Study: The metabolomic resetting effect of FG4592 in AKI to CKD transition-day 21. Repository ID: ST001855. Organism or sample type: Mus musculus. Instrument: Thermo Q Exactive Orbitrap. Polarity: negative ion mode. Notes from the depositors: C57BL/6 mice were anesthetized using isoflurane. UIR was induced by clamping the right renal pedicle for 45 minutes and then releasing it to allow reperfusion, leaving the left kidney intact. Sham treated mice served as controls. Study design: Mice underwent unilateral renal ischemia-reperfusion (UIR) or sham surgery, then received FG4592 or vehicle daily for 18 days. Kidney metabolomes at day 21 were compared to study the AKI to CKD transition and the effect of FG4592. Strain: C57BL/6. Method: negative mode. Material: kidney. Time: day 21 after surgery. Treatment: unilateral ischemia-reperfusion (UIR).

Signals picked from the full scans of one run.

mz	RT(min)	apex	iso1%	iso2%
122.023	9.70	4.8e5	-	-
117.018	9.70	3.2e5	-	-
132.899	9.70	1.2e5	-	-
209.154	9.70	1.1e5	-	-
150.888	9.70	9.5e4	-	-
118.898	9.70	6.4e4	-	-
235.954	9.70	6.1e4	-	-
131.034	9.71	3.0e5	-	-
136.998	9.71	2.6e5	-	-
253.145	9.72	3.0e5	17	-
135.970	9.73	2.4e5	-	-
136.039	9.73	1.2e5	-	-
397.260	9.73	8.5e4	-	-
319.177	9.73	8.1e4	-	-
136.998	9.73	2.3e5	-	-
213.149	9.73	3.9e4	-	-
238.145	9.74	2.0e5	17	-
142.923	9.74	1.4e5	-	-
308.993	9.74	9.6e4	-	-
371.006	9.74	4.5e4	-	-
583.362	9.74	4.2e4	-	-
129.018	9.75	2.2e5	-	-
606.246	9.75	1.4e5	71	-
267.161	9.76	3.6e4	-	-
226.145	9.77	1.1e5	-	-
122.023	9.78	4.8e5	-	-
118.050	9.78	2.9e5	-	-
136.998	9.78	2.4e5	-	-
195.069	9.78	4.0e4	-	-
109.003	9.79	8.0e5	-	-
314.198	9.79	4.7e4	-	-
383.245	9.79	4.4e4	-	-
137.023	9.81	3.2e5	-	-
149.035	9.81	2.1e5	15	-
187.133	9.81	9.0e4	-	-
268.948	9.81	6.1e4	-	-
331.943	9.81	3.7e4	-	-
241.144	9.81	3.7e4	-	-
250.145	9.82	6.7e4	-	-
266.951	9.82	6.3e4	-	-
329.946	9.82	4.1e4	-	-
329.191	9.83	3.6e5	19	-
138.030	9.83	4.3e4	-	-
177.091	9.83	3.8e4	-	-
301.120	9.83	3.6e4	-	-
392.187	9.83	3.5e4	-	-
122.023	9.84	4.9e5	-	-
428.018	9.84	6.7e4	26	-
347.012	9.84	4.0e4	-	-
404.105	9.85	3.5e4	-	-
87.007	9.85	4.3e5	5	-
124.039	9.85	3.5e5	-	-
116.034	9.85	2.5e5	-	-
241.039	9.88	3.5e4	-	-
223.028	9.89	7.6e4	-	-
381.196	9.90	5.4e4	-	-
402.996	9.91	4.1e4	-	-
529.339	9.91	3.4e4	-	-
284.097	9.92	6.8e5	12	-
124.039	9.92	3.6e5	-	-
232.924	9.92	3.7e4	-	-
440.233	9.92	3.3e4	-	-
164.009	9.93	6.3e4	-	-
325.203	9.93	4.7e4	-	-
380.212	9.94	1.1e5	-	-
392.230	9.94	3.3e4	-	-
397.227	9.95	1.2e5	19	-
329.234	9.97	3.6e5	21	-
212.057	9.97	5.1e4	-	-
349.205	9.97	3.9e4	-	-
273.078	9.98	5.4e4	-	-
378.196	9.98	3.7e4	-	-
476.184	9.98	2.3e5	-	-
218.103	9.98	1.3e5	-	-
257.176	9.98	4.7e4	-	-
192.038	9.98	3.5e4	-	-
438.254	9.98	3.5e4	-	-
116.070	10.00	7.9e5	-	-
266.140	10.00	4.1e4	-	-
273.171	10.00	3.9e4	-	-
131.034	10.01	3.0e5	-	-
319.177	10.01	8.9e4	-	-
343.177	10.02	7.2e4	-	-
275.187	10.02	5.9e4	-	-
366.196	10.02	4.1e4	-	-
533.225	10.03	6.5e4	-	-
303.146	10.04	3.7e4	-	-
87.007	10.05	4.5e5	-	-
116.034	10.05	2.7e5	-	-
391.207	10.05	6.9e4	-	-
185.081	10.05	6.6e4	-	-
417.233	10.05	6.1e4	-	-
218.963	10.05	5.9e4	-	-
415.271	10.05	4.5e4	-	-
484.177	10.05	3.4e4	-	-
195.102	10.05	3.4e4	-	-
124.998	10.05	3.4e4	-	-
213.055	10.06	1.2e5	-	-
474.148	10.06	1.1e5	-	-
501.167	10.06	7.7e4	-	-
